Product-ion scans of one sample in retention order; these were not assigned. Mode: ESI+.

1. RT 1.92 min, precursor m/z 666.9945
155.097(11),183.138(12),186.964(9),
232.130(9),286.843(9),291.932(10),
299.995(9),313.199(9),316.996(9),
321.129(9),325.134(11),388.195(9),
430.216(9),435.837(9),540.000(14),
558.027(9),622.025(100),624.037(15)

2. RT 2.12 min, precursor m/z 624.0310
477.987(5),540.005(11),558.014(4),
622.029(100)

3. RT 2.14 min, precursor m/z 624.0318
393.969(3),475.992(3),477.988(4),
540.005(12),558.015(4),622.029(100)

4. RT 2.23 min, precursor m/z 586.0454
125.991(11),135.090(14),182.965(12),
245.149(12),248.985(11),270.006(14),
290.934(13),373.966(12),393.974(16),
411.982(18),455.999(15),475.997(21),
495.003(12),495.991(11),558.015(100),
559.013(23),559.078(13),586.048(39)

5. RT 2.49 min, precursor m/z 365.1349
74.012(10),128.144(9),135.007(10),
149.023(10),169.114(10),185.028(12),
187.113(13),205.161(11),225.107(10),
243.098(11),243.837(10),258.308(12),
303.202(10),308.266(10),323.191(13),
325.216(9),327.222(11),365.135(100)

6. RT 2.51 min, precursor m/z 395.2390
134.095(54),135.044(27),149.135(25),
157.021(27),160.090(28),164.922(26),
179.058(24),195.121(27),206.192(25),
216.018(26),233.128(27),283.185(30),
303.231(51),321.329(26),323.251(35),
329.169(31),349.232(61),395.240(100)

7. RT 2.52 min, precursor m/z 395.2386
125.076(57),134.098(100),151.029(67),
162.907(51),179.032(46),189.166(39),
211.112(41),303.231(64),318.204(41),
319.222(38),323.253(98),337.194(43),
339.175(41),343.099(40),349.234(88),
378.083(39),393.262(54),395.237(95)

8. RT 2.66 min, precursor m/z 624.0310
393.969(3),477.988(5),540.004(11),
558.015(4),622.028(100)

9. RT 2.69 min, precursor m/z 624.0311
477.987(4),540.004(11),558.014(4),
622.029(100)

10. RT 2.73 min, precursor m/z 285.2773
109.098(100),119.088(63),128.063(63),
131.082(56),133.099(65),137.095(42),
149.055(51),156.096(45),159.116(52),
161.099(68),161.130(42),163.147(49),
183.116(45),187.107(57),227.182(51),
241.154(58),257.184(46),283.207(70)

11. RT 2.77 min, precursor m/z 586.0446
284.806(8),287.938(11),304.258(11),
305.246(19),321.235(9),327.228(12),
331.950(15),343.214(9),345.208(8),
393.965(11),411.983(8),413.971(14),
416.133(8),455.986(16),475.994(24),
558.014(100),559.013(28),586.046(35)

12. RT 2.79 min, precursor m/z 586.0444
213.103(8),256.267(8),299.189(8),
305.243(12),315.223(8),329.968(10),
373.013(9),373.109(8),393.970(10),
413.975(22),414.954(8),455.978(12),
475.985(15),503.054(8),540.014(9),
558.014(100),569.176(9),586.043(39)

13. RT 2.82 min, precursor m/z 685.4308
231.068(12),317.225(13),321.241(13),
327.246(12),351.249(100),352.249(63),
352.285(16),353.165(18),353.256(43),
355.154(16),355.223(41),356.260(16),
357.202(19),361.239(21),375.249(14),
512.174(12),682.410(18),685.433(93)

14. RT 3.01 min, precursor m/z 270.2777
105.071(24),111.081(25),121.068(29),
133.100(28),135.080(33),145.100(58),
149.096(24),159.117(35),163.109(32),
173.092(25),188.122(25),189.163(26),
201.160(34),203.138(26),215.179(25),
255.210(40),258.199(43),270.278(100)

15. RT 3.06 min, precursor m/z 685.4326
177.111(12),266.172(11),293.202(17),
321.240(12),322.994(12),327.233(12),
363.152(14),371.284(12),377.293(17),
387.318(11),413.259(39),414.280(17),
417.229(13),469.116(12),501.369(13),
597.898(12),683.439(12),685.430(100)

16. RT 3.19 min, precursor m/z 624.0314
475.992(3),477.988(5),540.005(11),
558.015(4),622.029(100)

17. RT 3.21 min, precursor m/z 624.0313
393.969(4),475.991(4),477.989(6),
540.005(13),558.015(5),622.029(100)

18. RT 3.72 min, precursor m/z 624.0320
393.969(3),475.992(3),477.988(5),
540.004(12),558.016(4),622.029(100)

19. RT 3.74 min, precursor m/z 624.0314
393.970(4),477.988(5),540.005(12),
558.014(4),622.029(100)

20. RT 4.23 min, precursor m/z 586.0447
127.991(12),129.096(12),153.106(15),
225.961(12),261.098(12),339.845(13),
359.875(13),370.729(13),373.966(13),
381.107(13),393.962(20),395.727(16),
455.988(29),463.065(13),485.658(13),
558.013(100),559.011(24),586.045(33)

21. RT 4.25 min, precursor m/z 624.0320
393.969(3),477.987(5),540.004(12),
558.015(4),622.029(100)

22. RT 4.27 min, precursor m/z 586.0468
129.105(10),213.917(10),254.178(10),
290.006(12),360.917(10),393.975(11),
397.746(11),413.975(14),462.950(10),
475.995(25),487.182(10),503.044(11),
522.951(13),539.993(14),555.882(10),
558.015(100),559.018(16),586.042(31)

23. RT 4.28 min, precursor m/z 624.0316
393.969(3),477.987(5),540.004(13),
558.014(4),622.028(100)

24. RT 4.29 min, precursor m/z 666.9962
129.102(7),309.139(7),334.669(7),
355.046(7),436.139(7),486.158(7),
492.886(8),504.730(7),513.809(9),
516.358(7),519.999(7),530.900(7),
538.751(7),575.239(7),602.013(11),
622.025(100),623.027(11),624.033(19)

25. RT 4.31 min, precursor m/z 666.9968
192.081(10),313.201(12),331.104(10),
335.025(9),414.247(9),414.732(9),
435.174(10),438.189(9),477.991(24),
493.385(9),506.241(9),540.004(15),
577.836(9),602.017(29),622.024(100),
623.023(20),623.066(18),624.032(10)

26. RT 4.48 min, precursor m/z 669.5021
159.069(10),200.187(10),238.893(9),
264.113(10),320.979(10),457.237(11),
459.130(11),477.988(19),513.882(9),
520.001(16),522.560(9),537.220(9),
540.006(20),596.907(10),602.024(20),
622.025(100),623.028(48),625.471(13)

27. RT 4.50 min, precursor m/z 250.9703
97.993(11),110.072(11),113.962(33),
115.960(100),116.965(11),133.970(48),
134.974(12),140.918(12),152.067(12),
153.017(12),156.076(10),186.869(11),
188.913(11),202.981(13),216.983(10),
229.073(11),235.001(11),243.877(13)

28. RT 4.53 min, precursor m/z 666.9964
115.962(7),159.083(8),188.080(8),
287.948(7),299.169(6),352.941(7),
472.748(7),477.997(10),478.979(9),
479.323(7),488.958(7),520.005(6),
540.000(7),541.006(8),558.017(6),
602.017(12),622.027(100),623.027(25)

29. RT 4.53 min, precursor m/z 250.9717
97.991(6),99.985(8),113.963(10),
115.958(100),116.943(6),118.003(6),
133.968(28),152.943(6),165.101(6),
177.024(8),191.178(8),193.038(8),
204.934(7),206.979(6),210.884(7),
216.170(8),217.862(6),232.185(6)

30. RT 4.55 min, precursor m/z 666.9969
216.980(7),228.168(8),269.943(8),
288.039(9),292.928(8),307.192(9),
337.197(9),353.951(10),415.214(10),
485.076(8),520.082(9),540.002(23),
541.009(11),561.101(8),602.020(17),
619.515(8),622.025(100),623.032(24)

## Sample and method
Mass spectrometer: maXis
Run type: blank
Title: Cave Bacteria Metabolic Profiling
Keywords: Cave Bacteria
Accession: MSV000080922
